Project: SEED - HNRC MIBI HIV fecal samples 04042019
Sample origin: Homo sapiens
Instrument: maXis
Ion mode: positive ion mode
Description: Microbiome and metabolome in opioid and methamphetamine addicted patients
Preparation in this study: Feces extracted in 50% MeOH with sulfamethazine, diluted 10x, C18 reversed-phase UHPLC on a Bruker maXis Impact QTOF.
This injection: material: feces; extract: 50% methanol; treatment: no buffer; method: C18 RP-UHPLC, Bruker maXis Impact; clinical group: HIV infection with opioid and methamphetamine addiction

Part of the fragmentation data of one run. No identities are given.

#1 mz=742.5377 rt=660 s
216.9218 ... 1 / 226.9530 ... 1 / 325.2163 ... 1 / 327.2234 ... 1 / 460.2803 ... 20 / 461.2855 ... 7 / 462.2934 ... 2 / 607.4591 ... 2 / 615.4921 ... 1 / 742.5358 ... 100

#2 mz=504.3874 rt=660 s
90.9764 ... 1 / 252.8769 ... 1 / 504.3878 ... 100

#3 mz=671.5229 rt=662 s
90.9789 ... 2 / 216.9253 ... 3 / 245.1910 ... 2 / 287.1960 ... 3 / 323.2751 ... 5 / 325.2101 ... 3 / 341.2863 ... 7 / 416.3162 ... 21 / 417.3163 ... 5 / 615.4962 ... 3 / 669.3369 ... 4 / 669.4180 ... 100 / 669.5372 ... 3 / 671.5214 ... 50

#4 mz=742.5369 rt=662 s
216.9235 ... 5 / 460.2794 ... 25 / 607.4699 ... 5 / 615.5026 ... 25 / 616.4997 ... 9 / 701.5082 ... 7 / 740.1569 ... 5 / 740.5230 ... 4 / 740.8489 ... 7 / 742.5374 ... 100

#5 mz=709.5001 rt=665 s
158.9641 ... 34 / 200.9520 ... 63 / 336.9294 ... 31 / 641.5128 ... 100 / 707.1771 ... 86 / 707.4781 ... 32 / 707.5635 ... 57

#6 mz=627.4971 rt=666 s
90.9753 ... 2 / 158.9620 ... 3 / 226.9515 ... 2 / 252.8744 ... 1 / 299.0628 ... 2 / 624.0267 ... 2 / 624.6271 ... 1 / 625.0296 ... 1 / 625.3926 ... 100 / 625.5378 ... 2 / 627.4968 ... 79

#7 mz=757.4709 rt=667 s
226.9482 ... 7 / 287.1996 ... 5 / 555.4379 ... 10 / 757.4733 ... 100

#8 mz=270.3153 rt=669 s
186.2219 ... 37 / 270.3147 ... 100

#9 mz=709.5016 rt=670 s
90.9764 ... 5 / 200.9500 ... 4 / 216.9218 ... 6 / 226.9486 ... 3 / 337.2761 ... 4 / 641.5118 ... 100 / 642.5176 ... 52 / 643.5212 ... 7 / 707.1691 ... 6 / 707.4747 ... 4

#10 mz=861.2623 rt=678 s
216.9196 ... 8 / 218.9217 ... 8 / 226.9509 ... 8 / 352.8986 ... 10 / 559.5142 ... 5 / 861.2637 ... 100

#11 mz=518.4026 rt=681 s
515.3602 ... 3 / 518.4023 ... 100

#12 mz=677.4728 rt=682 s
200.9480 ... 1 / 327.2277 ... 94 / 328.2334 ... 18 / 609.3781 ... 1 / 609.4839 ... 100 / 610.4861 ... 42 / 611.4874 ... 9 / 612.4987 ... 1 / 677.4788 ... 2

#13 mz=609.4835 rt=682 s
327.2272 ... 100 / 328.2306 ... 21 / 329.2331 ... 2 / 609.4831 ... 38

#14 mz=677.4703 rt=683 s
327.2275 ... 100 / 328.2310 ... 21 / 609.4837 ... 96 / 610.4854 ... 50 / 611.4881 ... 12

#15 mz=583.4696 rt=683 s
301.2104 ... 42 / 302.2163 ... 6 / 305.2529 ... 2 / 327.2271 ... 81 / 328.2296 ... 15 / 329.2230 ... 2 / 581.2800 ... 5 / 581.3667 ... 100 / 581.4504 ... 2 / 583.4645 ... 43

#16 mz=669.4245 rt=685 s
90.9740 ... 2 / 158.9607 ... 5 / 226.9524 ... 9 / 327.2252 ... 24 / 609.4818 ... 24 / 610.4920 ... 9 / 611.4987 ... 3 / 669.4186 ... 100

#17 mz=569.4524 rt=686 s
90.9760 ... 2 / 109.0986 ... 1 / 158.9629 ... 5 / 216.9180 ... 2 / 226.9494 ... 2 / 284.2944 ... 2 / 287.1956 ... 100 / 288.1989 ... 18 / 289.2067 ... 2 / 301.2113 ... 5 / 305.2039 ... 1 / 327.2296 ... 12 / 328.2292 ... 4 / 569.4531 ... 21

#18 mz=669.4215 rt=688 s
158.9624 ... 4 / 226.9520 ... 7 / 327.2279 ... 32 / 328.2291 ... 6 / 329.2361 ... 2 / 609.4300 ... 3 / 609.4830 ... 21 / 610.4873 ... 13 / 611.4925 ... 3 / 667.4252 ... 2 / 669.4194 ... 100

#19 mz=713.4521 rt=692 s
403.2551 ... 4 / 643.5259 ... 23 / 644.5262 ... 17 / 645.5443 ... 3 / 713.4449 ... 100

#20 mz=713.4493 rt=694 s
90.9765 ... 6 / 158.9647 ... 3 / 216.9191 ... 5 / 226.9522 ... 8 / 643.5266 ... 30 / 644.5333 ... 14 / 713.4455 ... 100

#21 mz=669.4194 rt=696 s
90.9767 ... 7 / 132.9858 ... 2 / 158.9630 ... 9 / 226.9521 ... 16 / 242.9274 ... 2 / 327.2280 ... 3 / 362.9269 ... 2 / 609.4887 ... 6 / 610.4896 ... 4 / 665.9455 ... 2 / 666.2021 ... 7 / 666.4404 ... 3 / 667.4118 ... 2 / 669.4196 ... 100

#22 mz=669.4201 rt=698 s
90.9756 ... 3 / 158.9636 ... 7 / 226.9509 ... 16 / 327.2206 ... 2 / 598.4786 ... 2 / 609.4814 ... 2 / 666.4530 ... 6 / 669.4167 ... 100

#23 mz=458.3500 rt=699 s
90.9771 ... 14 / 158.9656 ... 9 / 226.9513 ... 5 / 458.3443 ... 100

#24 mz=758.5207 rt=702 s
226.9493 ... 9 / 643.5048 ... 3 / 756.5359 ... 3 / 758.5212 ... 100

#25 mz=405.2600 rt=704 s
132.9851 ... 4 / 360.3197 ... 4 / 405.2623 ... 100

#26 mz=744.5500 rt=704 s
90.9764 ... 2 / 226.9505 ... 2 / 460.2791 ... 20 / 461.2787 ... 4 / 744.5529 ... 100

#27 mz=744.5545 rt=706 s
226.9571 ... 3 / 460.2822 ... 22 / 461.2840 ... 4 / 744.5526 ... 100

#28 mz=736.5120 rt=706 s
90.9772 ... 4 / 158.9669 ... 6 / 226.9514 ... 19 / 669.4368 ... 3 / 670.4354 ... 3 / 736.5112 ... 100

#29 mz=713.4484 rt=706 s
158.9621 ... 3 / 226.9511 ... 7 / 643.5234 ... 6 / 644.5297 ... 7 / 713.4446 ... 100

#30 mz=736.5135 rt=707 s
90.9749 ... 4 / 158.9619 ... 11 / 174.9540 ... 3 / 226.9502 ... 27 / 294.9339 ... 4 / 669.4161 ... 10 / 670.4196 ... 4 / 714.4451 ... 4 / 736.5117 ... 100
